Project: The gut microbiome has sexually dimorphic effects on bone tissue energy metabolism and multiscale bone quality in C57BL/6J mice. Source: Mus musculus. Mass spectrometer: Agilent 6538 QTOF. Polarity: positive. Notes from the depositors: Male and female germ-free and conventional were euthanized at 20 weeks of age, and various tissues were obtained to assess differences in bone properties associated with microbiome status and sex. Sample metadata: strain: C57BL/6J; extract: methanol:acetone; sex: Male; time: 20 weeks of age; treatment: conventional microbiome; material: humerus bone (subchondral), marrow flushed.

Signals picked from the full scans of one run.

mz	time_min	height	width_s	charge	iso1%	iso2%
113.105	0.08	6.6e2	2	-	-	-
498.899	0.09	1.5e3	3	-	-	-
298.016	0.09	8.0e2	3	-	-	-
203.026	0.09	7.8e2	2	-	-	-
178.154	0.09	5.8e2	2	-	-	-
515.882	0.09	4.8e2	2	-	-	-
296.289	0.10	6.7e2	2	-	-	-
200.950	0.10	5.3e2	3	-	-	-
106.901	0.11	4.6e2	3	-	-	-
226.152	0.18	7.7e3	40	-	-	-
148.110	0.18	7.3e3	4	-	-	-
261.128	0.18	6.9e3	4	-	-	-
162.047	0.18	5.8e3	39	-	-	-
212.140	0.18	5.8e3	5	-	-	-
498.891	0.18	5.1e3	38	-	-	-
122.141	0.18	5.0e3	40	-	-	-
139.121	0.18	3.9e3	5	-	-	-
319.145	0.18	3.3e3	39	-	-	-
268.958	0.18	3.0e3	37	-	-	-
437.183	0.18	2.9e3	8	-	-	-
838.824	0.18	2.4e3	32	-	-	-
312.033	0.18	2.3e3	39	-	-	-
311.002	0.18	1.5e3	37	-	-	-
121.086	0.21	5.7e3	40	-	-	-
134.016	0.21	4.5e3	37	-	-	-
204.053	0.21	2.1e3	18	-	-	-
146.999	0.21	1.8e3	34	-	-	-
329.100	0.21	1.6e3	10	-	-	-
447.894	0.21	1.5e3	11	-	-	-
267.090	0.21	1.2e3	32	-	-	-
284.326	0.21	1.1e3	7	-	-	-
413.275	0.21	9.4e2	7	-	-	-
175.030	0.23	5.4e3	40	-	-	-
566.880	0.23	5.0e3	30	-	-	-
151.126	0.23	3.3e3	19	-	-	-
233.072	0.23	2.0e3	40	-	-	-
215.119	0.23	1.3e3	40	-	-	-
430.908	0.25	6.7e3	34	-	-	-
184.972	0.25	6.6e3	10	-	-	-
120.983	0.25	4.6e3	39	-	-	-
305.148	0.25	4.4e3	39	-	-	-
176.136	0.25	4.3e3	10	-	-	-
130.155	0.25	4.3e3	40	-	-	-
144.977	0.25	4.2e3	40	-	-	-
141.134	0.25	2.2e3	35	-	-	-
198.121	0.25	2.2e3	16	-	-	-
133.956	0.25	1.6e3	23	-	-	-
315.082	0.25	1.6e3	9	-	-	-
268.257	0.25	1.4e3	20	-	-	-
282.271	0.25	1.4e3	12	-	-	-
474.934	0.25	1.1e3	16	-	-	-
138.097	0.28	8.6e3	22	-	-	-
270.969	0.28	3.8e3	17	-	-	-
123.135	0.28	3.0e3	40	-	-	-
274.058	0.28	2.3e3	35	-	-	-
315.181	0.28	2.0e3	10	-	-	-
102.250	0.28	1.1e3	10	-	-	-
256.957	0.30	3.4e3	33	-	-	-
189.010	0.30	1.7e3	16	-	-	-
906.812	0.30	1.5e3	30	-	-	-
974.796	0.30	1.3e3	25	-	-	-
148.110	0.32	7.4e3	30	-	-	-
139.121	0.32	4.7e3	30	-	-	-
167.152	0.32	3.6e3	29	-	-	-
298.022	0.32	2.6e3	39	-	-	-
288.150	0.32	2.4e3	40	-	-	-
146.978	0.32	2.3e3	38	-	-	-
216.918	0.32	2.2e3	26	-	-	-
103.998	0.32	1.8e3	30	-	-	-
198.988	0.32	1.6e3	17	-	-	-
289.155	0.32	1.6e3	24	-	-	-
349.176	0.32	1.5e3	21	-	-	-
241.039	0.32	1.4e3	14	-	-	-
104.104	0.32	1.4e3	11	-	-	-
125.087	0.34	5.4e3	40	-	-	-
634.865	0.34	4.2e3	33	-	-	-
131.959	0.34	3.5e3	39	-	-	-
770.841	0.34	2.6e3	35	-	-	-
269.985	0.34	2.2e3	30	-	-	-
176.025	0.34	2.1e3	34	-	-	-
230.979	0.34	1.8e3	36	-	-	-
177.010	0.34	1.2e3	22	-	-	-
137.110	0.37	7.6e3	39	-	-	-
298.965	0.37	4.5e3	37	-	-	-
152.115	0.37	1.5e3	19	-	-	-
213.139	0.37	1.4e3	14	-	-	-
176.062	0.39	6.1e3	40	-	-	-
176.141	0.39	3.6e3	30	-	-	-
295.147	0.39	2.9e3	40	-	-	-
431.060	0.39	2.1e3	37	-	-	-
227.158	0.39	1.4e3	41	-	-	-
191.024	0.39	1.4e3	11	-	-	-
118.120	0.41	4.7e3	40	-	-	-
231.053	0.41	4.2e3	38	-	-	-
188.026	0.41	3.2e3	39	-	-	-
291.110	0.41	2.8e3	39	-	-	-
107.070	0.41	2.6e3	40	-	-	-
102.197	0.41	1.5e3	30	-	-	-
227.950	0.41	1.4e3	28	-	-	-
333.144	0.41	8.7e2	18	-	-	-
189.044	0.43	1.6e3	12	-	-	-
163.125	0.43	1.3e3	14	-	-	-
174.010	0.43	1.2e3	12	-	-	-
362.917	0.46	7.4e3	39	-	-	-
107.965	0.46	4.2e3	39	-	-	-
161.013	0.46	2.8e3	39	-	-	-
128.140	0.46	2.2e3	40	-	-	-
162.012	0.46	1.8e3	15	-	-	-
165.009	0.46	1.8e3	31	-	-	-
215.139	0.46	1.3e3	16	-	-	-
184.977	0.48	6.6e3	27	-	-	-
111.088	0.48	4.4e3	40	-	-	-
270.975	0.48	3.5e3	29	-	-	-
135.102	0.48	3.0e3	40	-	-	-
243.936	0.48	2.4e3	39	-	-	-
113.105	0.48	1.7e3	29	-	-	-
198.993	0.48	1.5e3	15	-	-	-
134.093	0.50	5.8e3	40	-	-	-
104.958	0.50	2.2e3	19	-	-	-
362.924	0.52	5.8e3	12	-	-	-
164.139	0.52	2.9e3	36	-	-	-
369.252	0.52	1.7e3	14	-	-	-
106.955	0.52	1.2e3	8	-	-	-
507.324	0.52	1.1e3	20	-	-	-
214.136	0.55	6.3e3	40	-	-	-
101.114	0.55	2.6e3	32	-	-	-
213.007	0.55	2.2e3	39	-	-	-
158.013	0.55	1.5e3	15	-	-	-
320.949	0.55	1.4e3	27	-	-	-
288.074	0.55	1.3e3	15	-	-	-
366.956	0.55	1.2e3	12	-	-	-
255.054	0.57	3.2e3	29	-	-	-
289.119	0.57	2.2e3	40	-	-	-
226.210	0.57	2.2e3	19	-	-	-
337.097	0.57	1.2e3	11	-	-	-
217.077	0.59	2.5e3	39	-	-	-
389.243	0.59	1.7e3	41	-	-	-
191.024	0.59	1.4e3	15	-	-	-
138.101	0.62	6.3e3	19	-	-	-
123.154	0.62	1.5e3	40	-	-	-
133.956	0.62	1.3e3	12	-	-	-
149.110	0.62	1.1e3	19	-	-	-
329.100	0.62	1.1e3	5	-	-	-
365.127	0.62	9.9e2	14	-	-	-
104.954	0.64	2.2e3	15	-	-	-
120.078	0.64	1.0e3	10	-	-	-
133.980	0.66	2.2e3	26	-	-	-
136.045	0.66	1.9e3	15	-	-	-
315.187	0.66	1.7e3	27	-	-	-
315.088	0.66	1.4e3	20	-	-	-
331.204	0.66	1.3e3	15	-	-	-
273.160	0.66	1.1e3	14	-	-	-
174.993	0.66	1.1e3	8	-	-	-
162.008	0.68	2.8e3	11	-	-	-
189.044	0.68	1.4e3	10	-	-	-
373.225	0.68	1.4e3	15	-	-	-
267.113	0.68	1.3e3	39	-	-	-
434.939	0.68	1.0e3	7	-	-	-
190.039	0.71	2.4e3	39	-	-	-
203.026	0.71	1.9e3	27	-	-	-
355.141	0.71	1.8e3	35	-	-	-
213.144	0.71	1.4e3	7	-	-	-
261.128	0.73	8.1e3	30	-	-	-
132.984	0.73	6.9e3	39	-	-	-
295.087	0.73	6.6e3	30	-	-	-
217.097	0.73	6.3e3	39	-	-	-
204.058	0.73	2.6e3	25	-	-	-
343.216	0.73	2.3e3	39	-	-	-
217.041	0.73	1.9e3	39	-	-	-
192.155	0.75	1.2e3	15	-	-	-
296.289	0.77	1.3e3	7	-	-	-
685.423	0.82	8.3e3	7	-	-	-
708.504	0.82	6.9e3	7	-	-	-
644.285	0.82	5.5e3	5	-	-	-
604.352	0.84	7.4e3	5	-	-	-
710.384	0.84	7.0e3	5	-	-	-
453.312	0.84	5.7e3	5	-	-	-
554.249	0.84	4.5e3	5	-	-	-
726.520	0.84	3.9e3	5	-	-	-
693.449	0.87	3.2e3	5	-	-	-
684.358	0.89	1.7e3	5	-	-	-
326.373	0.91	5.4e3	5	-	-	-
312.353	2.16	8.7e3	8	-	-	-
802.492	2.34	8.2e3	5	-	-	-
928.606	2.41	8.5e3	7	-	-	-
217.097	2.48	6.5e3	5	-	-	-
114.088	2.64	8.5e3	15	-	-	-
272.178	2.68	8.5e3	11	-	-	-
541.833	2.86	8.8e3	18	-	-	-
123.154	2.95	8.2e3	8	-	-	-
549.828	3.02	8.8e3	15	-	-	-
228.050	3.16	8.1e3	25	-	-	-
104.268	3.16	8.0e3	12	-	-	-
537.293	3.16	7.8e3	5	-	-	-
226.152	3.18	7.6e3	72	-	-	-
104.246	3.25	8.7e3	34	-	-	-
104.275	3.25	8.1e3	10	-	-	-
104.257	3.27	8.8e3	31	-	-	-
566.830	3.27	8.5e3	12	-	-	-
104.282	3.27	7.7e3	14	-	-	-
104.371	3.27	5.9e3	11	-	-	-
104.364	3.27	5.6e3	11	-	-	-
408.186	3.29	8.1e3	12	-	-	-
104.321	3.29	6.6e3	11	-	-	-
311.008	3.32	7.5e3	12	-	-	-
106.948	3.36	8.1e3	26	-	-	-
378.992	3.39	7.2e3	19	-	-	-
593.263	3.39	7.0e3	7	-	-	-
454.164	3.43	6.8e3	22	-	-	-
564.341	3.45	7.4e3	7	-	-	-
261.128	3.50	7.3e3	19	-	-	-
588.343	3.52	7.8e3	11	-	-	-
581.824	3.54	6.0e3	11	-	-	-
462.855	3.54	5.9e3	10	-	-	-
633.333	3.57	7.6e3	7	-	-	-
174.934	3.57	6.4e3	14	-	-	-
637.295	3.59	8.4e3	7	-	-	-
158.959	3.59	8.3e3	31	-	-	-
174.203	3.64	5.5e3	19	-	-	-
111.088	3.64	4.6e3	14	-	-	-
618.844	3.64	4.5e3	10	-	-	-
588.841	3.68	8.0e3	14	-	-	-
594.840	3.68	4.0e3	10	-	-	-
116.887	3.75	8.1e3	19	-	-	-
104.463	3.75	7.8e3	14	-	-	-
664.928	3.75	6.6e3	15	-	-	-
104.513	3.75	6.2e3	8	-	-	-
178.140	3.75	5.6e3	19	-	-	-
238.836	3.77	4.6e3	10	-	-	-
254.810	3.79	6.3e3	15	-	-	-
595.349	3.79	5.3e3	12	-	-	-
256.807	3.79	5.2e3	14	-	-	-
594.340	3.82	6.2e3	14	-	-	-
602.328	3.82	5.7e3	5	-	-	-
318.157	3.86	4.9e3	5	-	-	-
101.114	3.88	7.1e3	16	-	-	-
250.862	3.91	6.6e3	20	-	-	-
288.150	3.93	8.5e3	8	-	-	-
650.417	3.93	8.0e3	10	2	77	-
103.092	3.93	3.8e3	11	-	-	-
124.152	3.95	3.6e3	7	-	-	-
616.355	3.98	7.5e3	11	-	-	-
226.948	3.98	7.3e3	11	-	-	-
258.896	4.00	8.8e3	12	-	-	-
207.982	4.02	8.4e3	7	-	-	-
624.341	4.02	6.9e3	10	-	-	-
686.443	4.04	8.8e3	12	2	76	-
136.045	4.07	7.2e3	8	-	-	-
555.232	4.07	6.0e3	7	-	-	-
104.431	4.09	4.9e3	14	-	-	-
390.912	4.11	7.2e3	5	-	-	-
311.898	4.11	5.8e3	12	-	-	-
406.881	4.11	4.8e3	7	-	-	-
364.901	4.13	7.5e3	8	-	-	-
672.428	4.13	6.8e3	12	-	-	-
416.910	4.13	6.7e3	22	-	-	-
689.901	4.13	5.8e3	8	-	-	-
305.957	4.18	6.2e3	23	-	-	-
647.361	4.18	5.6e3	8	-	-	-
111.088	4.20	6.4e3	22	-	-	-
638.367	4.23	5.4e3	10	-	-	-
646.352	4.25	8.7e3	10	2	52	-
226.948	4.25	5.1e3	11	-	-	-
232.891	4.25	4.3e3	7	-	-	-
104.495	4.25	3.6e3	7	-	-	-
106.948	4.27	5.2e3	14	-	-	-
164.139	4.27	4.7e3	15	-	-	-
713.967	4.29	6.2e3	11	2	83	-
248.866	4.29	5.1e3	10	-	-	-
104.282	4.32	8.3e3	12	-	-	-
122.160	4.32	6.1e3	12	-	-	-
104.958	4.32	3.7e3	10	-	-	-
677.361	4.34	4.8e3	7	-	-	-
364.901	4.36	7.9e3	10	-	-	-
285.888	4.36	7.0e3	8	-	-	-
253.945	4.36	4.9e3	8	-	-	-
541.866	4.36	4.4e3	11	-	-	-
479.942	4.36	4.3e3	7	-	-	-
362.189	4.38	8.5e3	8	-	-	-
353.877	4.38	7.7e3	15	-	-	-
208.147	4.38	6.2e3	27	-	-	-
124.920	4.38	5.6e3	12	-	-	-
453.157	4.38	4.7e3	16	-	-	-
169.168	4.41	7.2e3	14	-	-	-
190.908	4.41	6.4e3	11	-	-	-
106.062	4.41	5.4e3	22	-	-	-
104.392	4.45	8.9e3	11	-	-	-
232.149	4.50	8.5e3	5	-	-	-
721.962	4.54	8.5e3	7	-	-	-
750.002	4.68	8.7e3	7	-	-	-
757.985	4.68	8.4e3	8	-	-	-
796.513	4.72	8.7e3	7	-	-	-
706.395	4.77	8.1e3	7	-	-	-
828.482	4.79	6.3e3	5	-	-	-
212.140	4.79	6.3e3	40	-	-	-
802.472	4.82	8.3e3	7	-	-	-
806.497	4.82	7.8e3	11	-	-	-
804.483	4.84	5.9e3	7	-	-	-
147.087	4.84	5.7e3	25	-	-	-
524.329	4.86	8.6e3	7	-	-	-
722.504	4.86	8.3e3	10	-	-	-
780.507	4.86	6.7e3	10	-	-	-
415.208	4.88	6.8e3	12	-	-	-
102.053	4.91	7.9e3	14	-	-	-
139.117	4.91	7.4e3	75	-	-	-
514.651	4.91	6.5e3	5	-	-	-
357.209	4.93	8.7e3	8	-	-	-
123.135	4.93	6.3e3	83	-	-	-
758.502	4.93	6.0e3	5	-	-	-
162.109	4.93	4.9e3	14	-	-	-
205.063	5.00	5.5e3	20	-	-	-
226.152	5.00	4.3e3	8	-	-	-
813.505	5.00	2.8e3	5	-	-	-
538.664	5.04	5.4e3	7	-	-	-
124.260	5.04	4.9e3	12	-	-	-
126.089	5.04	4.7e3	60	-	-	-
808.543	5.07	3.8e3	7	-	-	-
124.377	5.07	3.3e3	8	-	-	-
794.032	5.09	7.4e3	8	1	40	-
114.891	5.09	6.6e3	29	-	-	-
849.434	5.11	8.5e3	8	-	-	-
828.502	5.11	5.0e3	10	-	-	-
103.127	5.11	4.0e3	18	-	-	-
150.012	5.13	8.7e3	19	-	-	-
780.012	5.13	6.4e3	7	-	-	-
856.535	5.13	6.3e3	7	1	48	-
453.164	5.13	5.9e3	12	-	-	-
788.505	5.13	5.5e3	7	-	-	-
116.102	5.13	4.2e3	23	-	-	-
124.284	5.13	4.0e3	8	-	-	-
529.326	5.16	5.3e3	5	-	-	-
194.112	5.20	8.8e3	12	-	-	-
371.320	5.20	7.1e3	10	-	-	-
176.002	5.20	5.9e3	7	-	-	-
809.502	5.20	3.1e3	20	-	-	-
826.501	5.22	7.7e3	10	2	101	-
830.054	5.22	4.0e3	7	-	-	-
553.341	5.25	7.2e3	8	3	89	-
240.230	5.25	5.2e3	8	-	-	-
880.497	5.25	5.1e3	20	-	-	-
835.517	5.25	4.9e3	29	-	-	-
530.279	5.25	4.4e3	8	-	-	-
577.512	5.25	3.8e3	19	-	-	-
882.511	5.25	2.5e3	12	-	-	-
808.503	5.27	6.7e3	19	-	-	-
365.273	5.27	5.4e3	7	-	-	-
771.507	5.27	4.2e3	14	-	-	-
784.506	5.27	3.4e3	14	-	-	-
832.501	5.27	3.0e3	18	-	-	-
816.046	5.29	5.1e3	8	2	120	-
124.210	5.29	4.5e3	7	-	-	-
784.496	5.29	3.3e3	20	-	-	-
830.485	5.29	3.1e3	8	-	-	-
543.997	5.32	7.2e3	8	-	-	-
810.522	5.32	7.1e3	12	1	48	-
839.550	5.32	5.2e3	25	-	-	-
814.546	5.34	8.0e3	22	1	43	-
810.512	5.34	7.1e3	22	1	48	-
226.152	5.34	3.7e3	45	-	-	-
893.462	5.36	5.1e3	7	1	59	-
447.761	5.36	4.1e3	5	-	-	-
299.157	5.36	2.7e3	8	-	-	-
296.044	5.38	8.6e3	14	-	-	-
790.547	5.38	7.5e3	23	-	-	-
872.531	5.38	3.5e3	5	-	-	-
144.133	5.38	3.3e3	12	-	-	-
256.818	5.38	3.3e3	29	-	-	-
848.521	5.41	3.7e3	8	2	95	-
298.040	5.41	2.9e3	11	-	-	-
120.078	5.41	2.5e3	14	-	-	-
568.015	5.43	6.5e3	7	3	96	-
207.010	5.45	6.0e3	16	-	-	-
111.943	5.45	3.4e3	12	-	-	-
130.048	5.47	8.4e3	27	-	-	-
120.907	5.47	7.0e3	42	-	-	-
124.253	5.47	4.1e3	10	-	-	-
124.272	5.47	3.7e3	15	-	-	-
827.021	5.50	7.2e3	7	-	-	-
122.903	5.50	5.7e3	41	-	-	-
558.671	5.50	4.6e3	8	3	128	-
824.542	5.50	3.0e3	5	-	-	-
834.509	5.52	6.3e3	7	-	-	-
257.141	5.56	5.7e3	8	-	-	-
483.790	5.59	4.7e3	5	-	-	-
469.772	5.59	4.5e3	5	-	-	-
482.253	5.59	3.5e3	5	-	-	-
921.509	5.61	8.1e3	8	1	42	-
480.239	5.61	8.0e3	8	-	-	-
361.269	5.61	7.8e3	8	-	-	-
530.319	5.61	7.6e3	10	-	-	-
862.539	5.61	6.7e3	8	2	101	-
860.568	5.61	3.8e3	10	-	-	-
549.274	5.63	8.3e3	12	-	-	-
240.095	5.63	4.6e3	7	-	-	-
546.246	5.63	4.0e3	8	-	-	-
449.138	5.66	4.1e3	20	-	-	-
848.528	5.68	6.1e3	5	2	84	-
341.299	5.68	4.7e3	8	-	-	-
573.349	5.70	6.7e3	8	3	91	-
500.267	5.70	6.5e3	11	-	-	-
